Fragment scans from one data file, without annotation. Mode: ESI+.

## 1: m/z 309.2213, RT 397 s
67.055(16%)  81.071(19%)  91.055(24%)  95.050(35%)  105.070(21%)  119.049(30%)  131.086(18%)  147.044(100%)  157.101(27%)  309.221(56%)

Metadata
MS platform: Q Exactive Orbitrap
